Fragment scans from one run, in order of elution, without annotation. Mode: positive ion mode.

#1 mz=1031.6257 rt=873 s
975.4290 100
976.4263 35
919.3635 24
133.0845 16
920.3687 13
531.2572 8
863.2935 7
291.2267 6
816.7973 5
965.1903 5
529.1730 5
1016.4526 5
158.9854 5
977.2714 5
743.5838 4
373.0607 4
514.2713 4
1028.6986 4
106.8785 4
227.9058 4
818.6354 4
358.3564 4
341.9888 4
402.0623 4

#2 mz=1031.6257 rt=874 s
975.6144 100
1013.8441 93
1014.8224 64
974.4554 42
976.6150 33
919.4236 20
1012.9802 14
578.6096 6
545.2422 6
920.6143 5
918.0935 5
1016.2344 5
845.7604 4
291.2103 4
531.3837 4
529.4070 4
893.2435 3
926.9497 3
528.2380 3
969.7694 3
988.6254 3
950.8293 3
971.6561 3
544.1475 3
466.3622 3
749.6295 3
636.5068 3
673.4857 3

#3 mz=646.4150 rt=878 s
586.3450 100
628.3629 82
160.1561 79
629.3828 34
548.4042 26
550.3313 18
531.7368 17
611.4658 16
516.9946 16
544.5648 14
590.4390 12
489.2288 12
602.5643 12
487.3904 11
142.0798 11
527.3475 10
616.2507 10
568.0271 9
545.4547 8
424.4309 8
359.8985 7
615.0789 6
416.3846 6
631.5118 6
376.0005 6
614.3417 6
500.4887 6
283.3335 6

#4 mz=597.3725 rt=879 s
541.3189 100
556.2729 58
311.1785 49
413.2804 43
579.6342 39
534.9100 35
313.1031 35
263.2862 33
570.1227 32
449.4929 30
592.2690 29
451.2910 22
485.4738 21
213.1042 20
539.1142 20

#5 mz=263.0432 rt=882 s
245.2600 100
217.1161 16
193.1161 11
149.0481 11
121.0992 9
219.1460 8
185.1132 8
203.0283 7
170.9828 7
177.2084 6
143.0884 5
195.0916 4
132.9340 2

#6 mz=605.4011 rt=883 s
95.0842 100
109.0996 86
265.2480 66
97.0998 57
111.1153 46
135.1146 45
123.1150 43
121.0993 42
563.2159 34
267.2634 27
247.2395 24
549.1613 20
149.1301 20
137.1305 19
118.0848 14
107.0838 13
564.2234 12
153.1250 11
125.1310 8
165.1613 8
119.0167 7
432.2238 7
485.0664 7
249.2557 7
177.1604 7
93.0686 7
253.9645 6
117.1314 6

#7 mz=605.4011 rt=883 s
547.3789 100
546.3372 22
265.2361 15
545.3351 10
562.2400 10
587.4033 8
267.2682 8
549.2626 6
509.4004 5
529.1423 4
165.1633 3
531.7230 3
163.1196 3
321.2432 3
488.3774 3
532.3448 2
149.1181 2
548.3238 2

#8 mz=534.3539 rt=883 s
377.1723 100
376.1697 83
433.2341 28
375.1645 20
320.1074 17
321.1100 13
432.2306 11
319.1048 6
489.2926 4

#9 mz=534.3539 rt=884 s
489.3129 100
488.3288 25
433.2654 17
432.1799 10
516.3909 3

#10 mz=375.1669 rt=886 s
319.1046 100
375.1666 57
263.0429 47

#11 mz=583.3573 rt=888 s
525.2858 100
565.4492 37
566.4742 17
473.3350 15
509.1564 9
529.6846 9
537.2057 7
379.3198 6
523.3368 4
227.0362 4
449.1393 4
436.3583 4
325.0540 4
575.5871 3
313.3540 3
508.4323 3
496.4187 3
547.4769 3
522.4974 3
451.3553 3
562.8928 3
345.2046 3
453.1956 3
527.4800 3
541.1912 3
319.3658 3
293.2836 3
538.2141 2

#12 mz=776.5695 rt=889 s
591.6235 100
759.6626 42
758.5430 14
716.7693 12
691.3652 10
732.9565 7
183.9579 6
414.0828 5
531.4435 4
345.1048 4
447.2599 4
581.2134 3
692.4620 3
477.3515 3
398.2574 3
532.2810 3
441.3768 3
348.1294 3
625.5106 3
227.2518 3
679.5194 3
306.2628 2
438.4310 2
334.2588 2
506.3013 2
609.6290 2
344.2682 2
702.5829 2

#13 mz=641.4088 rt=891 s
623.3185 100
543.2452 90
585.3407 79
545.3833 78
581.2095 39
624.3615 39
567.3181 33
565.9385 28
597.1480 26
579.1993 25
556.2735 25
584.5507 21
531.3136 21
562.9346 19
632.8795 18
324.8827 17
611.0192 17
551.2369 14
371.1743 14
382.0854 14
501.1235 13
610.0719 13
269.0556 13
359.2852 13
379.2527 13
441.4057 12
509.1853 12
520.9065 11

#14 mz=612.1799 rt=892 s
357.0616 100
279.1101 80
355.0642 57
223.0482 39
539.0889 38
356.0650 33
271.2011 22
149.0423 22
299.0571 21
595.1522 21
287.0031 21
375.1496 20
285.0052 20
335.1716 17
402.9764 17
221.0806 16
281.0455 11
417.0287 11
483.0273 11
301.0551 11
223.0774 10
545.3249 10
286.0062 10
215.1379 9
376.1530 7
565.1437 7
239.0913 7
504.3261 7

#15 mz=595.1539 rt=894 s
539.0974 100
565.1795 50
335.2257 30
279.0873 15
483.0289 15
271.1735 12
509.2401 11
566.2479 10
407.0977 9
449.3402 6
388.9896 5
510.2997 5
215.1908 4
578.2540 4
223.0434 4
576.5197 4
577.4699 4
540.1065 4
390.0731 3
550.4390 3
336.3080 3
243.1507 3
435.3570 2

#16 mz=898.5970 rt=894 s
133.0840 100
247.2019 69
291.2275 65
177.1093 21
121.0630 18
149.0936 13
165.0889 13
147.0782 12
131.0683 11
273.2174 7
163.1098 5
193.1203 5
175.0938 5
375.1453 5
117.0887 5
211.1298 4
191.1039 4
261.2160 4
135.0791 4
289.2451 3
221.1323 3
209.1151 3
345.1167 3
113.0575 3
376.1538 2
634.8649 2
345.9992 2
497.9537 2

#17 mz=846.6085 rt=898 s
661.6674 100
811.7716 14
759.6852 14
564.2637 12
829.5817 9
828.3854 5
639.6448 4
748.7129 3
562.2821 3
679.3872 3
786.4739 3
761.5775 2
819.2833 2
475.2073 2
662.5742 2
811.0884 2

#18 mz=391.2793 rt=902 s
279.1149 100
148.9341 87
113.0807 32
260.9875 24
167.0418 15
373.3225 9

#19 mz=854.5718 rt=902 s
133.0841 100
291.2277 64
247.2020 61
177.1096 18
147.0784 15
121.0631 15
165.0885 13
131.0684 11
149.0939 7
273.2171 7
191.1033 6
175.0941 5
767.4502 5
193.1200 5
163.1094 4
209.1143 4
117.0897 4
135.0783 4
289.2478 3
335.2527 3
317.2432 2
167.1039 2
207.9947 2
184.0715 2
211.1303 2

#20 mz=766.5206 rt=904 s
247.2018 100
133.0840 90
291.2274 56
121.0630 38
147.0784 28
165.0885 19
149.0938 17
163.1092 14
135.0784 11
177.1096 10
131.0681 8
193.1189 4
184.0707 4
209.1149 4
117.0895 4
91.0529 4
289.2443 3
191.1030 3
93.0686 3
273.2155 3
119.0837 3
668.4683 3
167.1035 2
247.7188 2
173.0939 2

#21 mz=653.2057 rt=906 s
597.2748 100
636.6105 47
634.8797 31
635.7518 30
618.3979 18
513.1838 16
609.2939 16
369.3794 15
644.3738 15
435.1251 13
617.4998 12
556.9178 12
595.1485 11
381.3482 10
429.2673 10
541.3882 9
453.0877 9
571.3761 9
593.1967 8
338.9878 8
621.4133 8
632.0118 8
508.5486 7
317.2606 7
491.3094 7
554.1342 7
433.1609 7
468.4607 6

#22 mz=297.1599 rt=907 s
91.0530 100
205.0980 56
193.0982 44
219.1133 42
181.0984 28
129.0681 15
167.0831 12
297.1595 11
141.0677 4
117.0682 4
105.0684 3

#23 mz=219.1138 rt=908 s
140.9871 100
91.0376 81
178.0952 27
201.1628 25
149.1695 19
163.1440 15
145.0312 9
159.0432 8
89.0281 5
123.0842 4
158.0915 4
147.0411 3
107.0711 3
215.1225 3
155.9207 2

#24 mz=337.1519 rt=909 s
319.2362 100
301.2878 12
279.1407 10
259.1350 8
320.2121 8
295.1642 7
277.1550 7
273.2260 7
195.1701 6
245.2876 6
292.9909 5
291.2846 4
217.2400 4
314.3297 4
171.0308 4
231.0390 3
207.1877 3
131.1661 3
193.0994 3
281.3265 3
123.1214 3
250.1400 3
219.1007 3
309.0406 3
251.0948 3
292.2921 3
302.2064 3
177.1293 3

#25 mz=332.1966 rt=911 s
314.2757 100
290.3326 61
315.2754 40
219.1850 30
297.1947 19
287.1689 13
255.1687 11
260.8887 11
296.2304 9
214.2064 9
273.1949 8
288.2234 7
272.1003 7
195.0989 6
181.0549 5
200.2033 5
136.1005 5
231.2599 5
289.2187 4
254.1749 4
147.0931 4
215.0706 3
276.2715 3
271.1795 3
164.1873 3
244.1374 3
275.2467 3
103.9427 2

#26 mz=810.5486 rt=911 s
247.2018 100
133.0840 99
207.9948 55
291.2271 53
121.0630 33
147.0782 31
165.0886 19
120.9643 18
149.0938 17
177.1094 12
131.0684 11
163.1091 11
603.5199 9
135.0783 8
110.0195 5
119.0468 5
117.0892 5
273.2164 5
91.0528 4
119.0842 4
261.2183 3
209.1139 3
175.0933 3
93.0685 3
107.0474 3
95.0840 3
193.1214 3
135.1155 3

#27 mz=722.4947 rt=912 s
133.0840 100
291.2275 75
247.2020 58
121.0631 21
177.1096 18
165.0885 17
147.0784 17
184.0706 10
131.0684 10
149.0938 7
273.2171 7
209.1139 7
191.1034 5
175.0938 5
193.1190 5
163.1096 3
289.2477 3
117.0894 3
211.1297 3
135.0784 3
167.1038 2

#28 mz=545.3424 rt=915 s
527.5162 100
528.5056 65
536.3464 43
460.2255 34
485.3786 29
371.1616 26
509.1482 23
375.9108 23
443.4978 20
489.4789 20
386.2618 19
486.1971 19
397.2626 17
439.3717 16
451.4380 15
358.3301 14
312.1356 14
283.0963 12
405.6784 12
471.4699 12
388.4191 11
395.3254 10
461.0526 10
282.0329 10
167.1693 9
484.4765 9
315.3504 8
227.9985 8

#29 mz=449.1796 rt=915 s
117.0085 100
243.0148 76
147.0186 47
165.0287 30
417.1532 16
213.0043 15
179.0442 14
149.0341 13
361.0914 12
97.0037 8
353.1827 7
449.1785 7
215.0804 6
197.0544 5
159.0183 5
210.9886 5
371.1933 5
323.1718 4
387.1436 4
211.0489 4
331.0811 3
228.9995 3
98.9831 2
135.0186 2
393.1159 2

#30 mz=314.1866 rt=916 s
105.0321 100
91.0529 59
255.8855 56
106.0352 50
193.0981 37
219.1132 33
274.9662 16
107.0475 14
92.0566 14
261.3025 13
297.1555 13
202.9195 13
298.0435 13
127.9816 12
101.0588 12
279.8954 12
181.0966 11
142.1593 11
184.0104 10
308.3319 10

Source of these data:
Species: Homo sapiens
Instrument: LTQ Orbitrap Velos
Preparation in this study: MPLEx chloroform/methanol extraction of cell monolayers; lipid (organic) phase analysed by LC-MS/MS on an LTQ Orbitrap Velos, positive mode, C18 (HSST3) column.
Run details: material: cultured lung cells, lipid extract; extract: MPLEx chloroform/methanol, organic phase (lipids); time: 48 h; method: lipidomics LC-MS/MS, positive mode, C18 column, LTQ Orbitrap Velos; treatment: pandemic H1N1 influenza virus (Cal04); strain: Calu-3
Project: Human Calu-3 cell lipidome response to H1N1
